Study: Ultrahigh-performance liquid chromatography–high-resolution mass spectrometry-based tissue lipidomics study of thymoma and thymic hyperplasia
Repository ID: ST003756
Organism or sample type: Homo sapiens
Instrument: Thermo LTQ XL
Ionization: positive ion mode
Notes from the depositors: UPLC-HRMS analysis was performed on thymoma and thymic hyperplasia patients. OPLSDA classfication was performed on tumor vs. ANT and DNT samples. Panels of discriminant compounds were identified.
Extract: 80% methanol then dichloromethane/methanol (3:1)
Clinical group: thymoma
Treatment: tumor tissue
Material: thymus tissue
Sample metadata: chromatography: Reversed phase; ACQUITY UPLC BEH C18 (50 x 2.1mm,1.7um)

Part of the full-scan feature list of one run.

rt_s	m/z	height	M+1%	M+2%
458	784.421	1.2e4	128	-
458	809.611	9.3e3	-	-
458	850.628	9.3e3	-	-
458	784.831	9.3e3	-	-
458	794.742	9.0e3	-	-
459	784.506	3.5e4	-	-
459	785.631	3.1e4	-	-
459	784.683	2.9e4	57	-
459	785.707	1.2e4	68	-
460	784.529	4.1e4	77	18
460	784.691	3.4e4	49	24
460	784.473	2.8e4	49	-
460	785.470	1.3e4	-	-
460	787.146	9.3e3	-	-
460	822.537	8.8e3	-	-
461	785.522	3.2e4	-	-
461	731.605	1.8e4	-	-
461	785.716	1.3e4	-	-
461	784.904	1.3e4	61	-
461	784.943	1.0e4	128	-
461	196.274	9.8e3	-	-
461	810.528	9.7e3	-	-
461	784.271	9.3e3	142	-
461	784.324	9.0e3	150	-
461	784.235	8.8e3	-	-
461	785.431	8.8e3	77	-
461	796.074	8.0e3	-	-
462	196.149	3.1e4	16	-
462	785.508	1.9e4	-	-
462	900.550	1.8e4	47	-
462	198.687	1.6e4	-	-
462	196.399	1.4e4	-	-
462	784.839	1.1e4	-	-
462	784.286	8.5e3	139	-
463	784.354	1.2e4	69	-
463	812.631	1.2e4	-	-
463	784.955	1.1e4	87	-
463	784.972	1.0e4	-	-
463	785.762	9.7e3	-	-
463	785.792	9.1e3	-	-
463	784.222	8.5e3	-	-
463	784.895	8.2e3	105	-
463	784.204	8.1e3	-	-
464	784.489	2.9e4	52	-
464	196.796	2.7e4	-	-
464	784.460	2.2e4	72	-
464	784.778	1.2e4	49	-
464	784.856	9.0e3	90	-
464	784.341	8.7e3	134	-
465	785.611	7.7e4	-	-
465	762.527	5.2e4	35	-
465	784.675	3.6e4	48	-
465	811.566	1.9e4	-	-
465	796.599	1.4e4	-	-
465	198.681	1.1e4	-	-
465	784.342	8.2e3	142	-
466	787.609	2.0e4	-	-
466	810.550	1.7e4	-	-
466	810.511	1.0e4	-	-
466	784.332	7.7e3	59	-
467	810.640	3.7e4	50	-
467	810.498	1.4e4	-	-
467	682.538	1.0e4	-	-
467	887.565	9.4e3	-	-
467	810.437	8.3e3	-	-
468	785.555	3.4e4	-	-
468	785.648	1.8e4	-	-
468	811.646	1.6e4	-	-
468	832.579	1.4e4	-	-
469	811.579	3.0e4	-	-
469	202.652	1.1e4	-	-
469	824.615	9.5e3	-	-
469	926.566	8.1e3	-	-
471	838.556	8.9e4	47	13
471	774.601	4.1e4	46	-
471	717.560	2.2e4	-	-
471	784.506	1.2e4	-	-
471	588.545	1.2e4	56	-
472	822.597	8.7e4	48	-
472	814.608	1.1e4	-	-
473	660.638	1.1e4	-	-
473	772.605	8.5e3	-	-
474	860.613	9.0e4	54	13
474	716.557	7.2e4	-	-
475	743.604	2.1e4	-	-
475	562.528	2.0e4	-	-
475	607.587	1.2e4	-	-
475	824.601	1.1e4	-	-
476	638.213	6.5e4	39	24
476	810.572	2.4e4	-	-
476	196.796	2.1e4	-	-
476	611.156	1.5e4	-	-
476	612.154	1.1e4	-	-
476	110.059	1.1e4	-	-
477	800.555	1.1e4	-	-
477	633.601	1.1e4	-	-
477	800.611	8.7e3	56	-
478	615.176	2.3e4	-	-
479	768.670	1.9e4	-	-
479	610.232	1.2e4	63	49
479	610.240	9.4e3	-	-
480	610.200	3.5e4	56	49
480	768.524	2.9e4	52	-
480	610.159	2.8e4	-	-
480	768.648	2.7e4	-	-
480	196.794	1.9e4	-	-
480	610.151	1.4e4	-	-
480	768.459	1.3e4	-	-
480	610.138	1.2e4	-	-
480	610.222	9.6e3	-	-
480	610.128	8.3e3	-	-
480	886.629	1.0e5	48	15
480	768.618	8.1e4	53	12
480	768.630	7.0e4	49	13
480	769.571	4.9e4	-	-
480	768.548	4.4e4	44	17
480	807.633	4.0e4	45	-
480	768.657	3.3e4	-	-
480	795.561	1.6e4	-	-
480	198.687	1.2e4	-	-
480	768.396	9.9e3	-	-
480	769.502	8.3e3	-	-
480	563.532	8.1e3	-	-
481	192.150	1.7e4	-	-
481	839.622	1.3e4	-	-
481	796.651	8.5e3	-	-
482	790.569	2.2e4	49	-
482	884.554	1.5e4	-	-
482	273.493	1.5e4	-	-
482	613.196	1.1e4	-	-
482	795.530	9.5e3	-	-
482	192.401	8.6e3	-	-
483	769.560	3.2e4	28	-
483	798.612	2.2e4	-	-
483	794.514	1.9e4	50	-
483	795.542	1.6e4	37	-
483	795.710	1.1e4	-	-
484	816.583	3.3e4	41	-
484	768.708	1.9e4	-	-
484	769.660	1.6e4	-	-
484	768.497	1.5e4	-	-
484	702.586	1.4e4	-	-
484	768.491	1.3e4	58	-
484	795.718	1.1e4	-	-
484	769.670	9.4e3	-	-
484	819.569	9.2e3	-	-
484	837.640	9.1e3	-	-
484	768.401	8.8e3	98	-
484	794.931	8.0e3	-	-
484	794.404	8.0e3	210	-
484	769.482	7.9e3	-	-
485	795.573	4.1e4	-	-
485	502.291	4.0e4	-	-
485	768.537	3.6e4	-	-
485	768.638	2.7e4	50	-
485	795.676	2.3e4	31	-
485	795.536	1.8e4	-	-
485	795.657	1.7e4	34	-
485	768.442	1.2e4	72	-
486	196.796	2.2e4	-	-
486	910.570	1.5e4	-	-
486	198.904	9.3e3	-	-
486	794.360	8.0e3	-	-
486	794.849	7.9e3	-	-
487	198.654	2.0e4	-	-
487	794.717	1.9e4	-	-
487	818.564	1.1e4	-	-
487	795.517	1.1e4	-	-
487	795.691	9.5e3	-	-
487	785.610	9.1e3	-	-
487	794.367	7.8e3	186	-
488	794.348	8.2e3	231	-
489	794.671	4.3e4	-	-
489	815.559	1.0e4	-	-
489	794.459	9.4e3	-	-
489	503.294	9.2e3	-	-
489	794.807	8.3e3	-	-
490	794.536	3.1e4	-	-
490	794.491	1.7e4	50	-
490	198.689	1.0e4	-	-
491	794.561	4.9e4	-	-
492	196.798	1.6e4	-	-
493	392.286	1.1e4	-	-
493	184.169	1.1e4	-	-
494	795.560	8.5e3	-	-
495	810.671	1.6e4	54	-
495	724.549	1.2e4	-	-
495	834.522	8.7e3	45	-
496	810.542	1.8e4	55	-
496	837.636	1.5e4	-	-
496	810.526	1.1e4	70	-
496	522.522	1.0e4	-	-
496	834.674	1.0e4	63	-
496	834.540	9.7e3	-	-
497	860.613	9.0e4	50	-
497	196.799	2.2e4	-	-
497	811.576	1.6e4	-	-
497	746.508	9.0e3	51	-
497	429.255	8.0e3	-	-
498	832.579	1.3e4	-	-
498	796.582	1.2e4	-	-
498	594.580	1.0e4	43	-
498	202.652	9.5e3	-	-
498	856.579	8.7e3	64	-
498	744.567	8.1e3	-	-
499	821.642	1.2e4	-	-
499	198.680	8.5e3	-	-
500	834.632	1.8e4	45	-
500	810.516	9.6e3	46	-
500	810.695	8.9e3	64	-
501	810.628	3.3e4	-	-
502	744.552	1.3e4	-	-
502	714.585	9.4e3	52	-
502	385.349	8.0e3	-	-
503	268.300	7.8e4	-	-
503	811.642	1.4e4	-	-
503	780.587	1.4e4	56	-
503	846.633	1.3e4	46	-
503	273.493	1.1e4	-	-
503	198.682	1.1e4	-	-
504	311.330	2.4e4	22	-
504	640.550	1.1e4	54	-
505	196.800	1.6e4	-	-
505	708.491	1.5e4	44	-
505	269.284	1.2e4	-	-
505	708.476	1.1e4	59	-
505	607.377	1.0e4	-	-
506	711.519	2.9e4	-	-
506	864.635	1.4e4	26	-
506	780.550	1.2e4	-	-
506	269.303	8.0e3	-	-
507	754.536	6.5e4	39	9
507	764.571	1.9e4	41	-
507	836.645	1.0e4	-	-
507	582.507	9.6e3	-	-
507	834.628	9.4e3	-	-
508	736.542	8.1e4	38	14
508	680.452	1.0e4	49	-
508	800.616	9.9e3	63	-
509	196.798	1.5e4	-	-
509	930.603	1.0e4	57	-
509	522.595	9.5e3	-	-
509	685.433	8.4e3	56	-
509	792.587	3.8e4	47	-
509	731.489	1.2e4	41	-
509	807.615	1.2e4	49	18
510	174.160	6.0e4	6	-
510	100.736	1.9e4	-	-
510	708.542	1.6e4	-	-
510	744.617	1.5e4	43	-
510	770.641	9.5e3	-	-
510	810.570	8.0e3	-	-
511	686.569	3.5e4	47	11
511	125.107	1.5e4	-	-
511	806.602	1.4e4	-	-
511	144.101	1.1e4	-	-
511	1052.704	8.7e3	61	-
512	658.539	3.6e4	37	7
512	104.070	2.1e4	-	-
512	744.569	1.3e4	-	-
512	818.566	1.0e4	42	-
512	610.538	8.5e3	49	-
513	311.013	4.7e4	8	-
513	117.138	2.9e4	-	-
513	137.045	1.9e4	-	-
513	196.794	1.3e4	-	-
513	195.122	1.1e4	-	-
513	530.345	9.3e3	43	-
513	186.043	8.8e3	-	-
514	116.143	2.7e4	-	-
514	384.346	2.3e4	-	-
514	115.122	1.8e4	-	-
514	274.274	1.7e4	-	-
514	358.367	1.3e4	24	-
514	130.158	1.2e4	-	-
514	302.305	8.6e3	-	-
514	126.054	7.7e3	-	-
515	145.169	5.0e4	-	-
515	123.055	4.3e4	-	-
515	103.122	1.6e4	-	-
515	130.086	1.6e4	-	-
515	100.111	1.2e4	-	-
516	391.283	5.7e4	-	-
516	429.404	4.4e4	26	-
516	171.149	3.3e4	9	-
516	113.107	2.9e4	-	-
516	436.341	2.7e4	20	-
516	330.336	1.9e4	-	-
516	719.604	1.9e4	45	-
516	104.106	1.1e4	-	-
516	221.060	8.2e3	-	-
516	141.113	8.2e3	-	-
517	636.554	2.6e4	34	-
517	111.091	1.6e4	-	-
517	324.216	7.8e3	-	-
518	177.033	9.1e4	-	-
518	250.956	2.0e4	-	-
519	776.556	5.7e4	50	-
519	794.567	3.5e4	35	-
519	608.523	3.4e4	31	-
520	726.543	3.6e4	-	-
520	1076.027	1.2e4	81	32
520	560.498	7.9e3	-	-
521	521.509	1.6e4	-	-
522	752.557	6.4e4	-	-
522	750.598	4.1e4	49	17
523	838.556	4.7e4	50	19
524	520.507	4.8e4	-	-
524	760.677	2.3e4	-	-
524	846.632	1.7e4	67	-
524	735.456	1.5e4	-	-
524	782.602	1.4e4	-	-
524	746.059	1.0e4	-	-
525	700.526	4.4e4	47	-
525	753.560	3.4e4	27	-
525	761.631	2.3e4	-	-
525	734.803	1.6e4	69	-
525	734.284	1.3e4	-	-
525	734.921	1.2e4	74	-
525	736.620	9.9e3	-	-
525	735.729	9.7e3	-	-
526	756.549	4.8e4	43	-
526	734.673	4.4e4	29	-
526	196.801	3.0e4	-	-
526	734.755	2.3e4	-	-
526	772.520	8.7e3	-	-
526	735.026	8.3e3	117	-
526	1135.843	8.0e3	-	-
527	734.462	3.4e4	52	-
527	734.449	2.8e4	-	-
527	734.379	2.0e4	49	-
527	734.844	1.5e4	-	-
527	734.878	1.5e4	87	-
527	734.824	1.5e4	-	-
527	1149.342	1.1e4	-	-
527	618.187	1.1e4	-	-
527	734.262	9.8e3	-	-
528	734.808	2.3e4	49	-
528	734.858	2.0e4	59	-
528	759.070	1.7e4	66	-
528	734.273	1.5e4	70	-
528	731.576	1.5e4	-	-
528	183.770	1.3e4	-	-
528	163.128	1.2e4	-	-
528	736.888	1.1e4	58	-
528	851.539	1.1e4	-	-
528	824.613	1.1e4	-	-
528	163.239	1.0e4	-	-
528	733.569	9.5e3	-	-
529	735.628	4.5e4	-	-
529	734.977	1.3e4	88	-
529	735.143	9.1e3	-	-
529	798.597	9.3e4	55	17
529	183.645	4.2e4	-	-
529	762.554	4.2e4	-	-
529	166.019	3.5e4	-	-
529	735.503	2.8e4	36	-
529	198.690	2.4e4	-	-
529	734.860	2.2e4	53	-
529	731.636	2.0e4	-	-
529	761.736	1.9e4	-	-
529	183.895	1.9e4	-	-
529	734.786	1.5e4	-	-
529	734.287	1.5e4	105	-
529	734.898	1.3e4	107	-
529	186.983	1.3e4	-	-
529	760.085	1.2e4	-	-
530	734.718	3.4e4	-	-
530	166.130	3.1e4	-	-
530	186.854	2.7e4	-	-
530	734.415	2.4e4	59	-
530	760.798	2.2e4	-	-
530	734.817	2.2e4	-	-
530	734.386	2.0e4	116	-
530	734.771	1.8e4	-	-
530	850.534	1.8e4	-	-
530	618.201	1.6e4	-	-
530	734.833	1.4e4	-	-
530	761.367	1.4e4	132	-
530	780.586	1.4e4	-	-
530	965.937	1.4e4	-	-
530	818.565	1.4e4	-	-
530	186.976	1.3e4	-	-
530	1149.837	8.5e3	-	-
531	734.489	4.5e4	54	-
531	734.665	4.1e4	-	-
531	760.429	3.4e4	-	-
531	734.472	3.3e4	65	-
531	736.596	3.1e4	-	-
531	794.743	2.0e4	-	-
531	198.691	2.0e4	-	-
531	735.077	1.2e4	-	-
531	735.701	1.0e4	-	-
531	138.054	9.5e3	-	-
532	760.477	4.7e4	-	-
532	196.795	4.3e4	-	-
532	734.688	3.1e4	-	-
532	760.340	2.4e4	-	-
532	761.809	1.8e4	-	-
532	1163.346	1.7e4	-	-
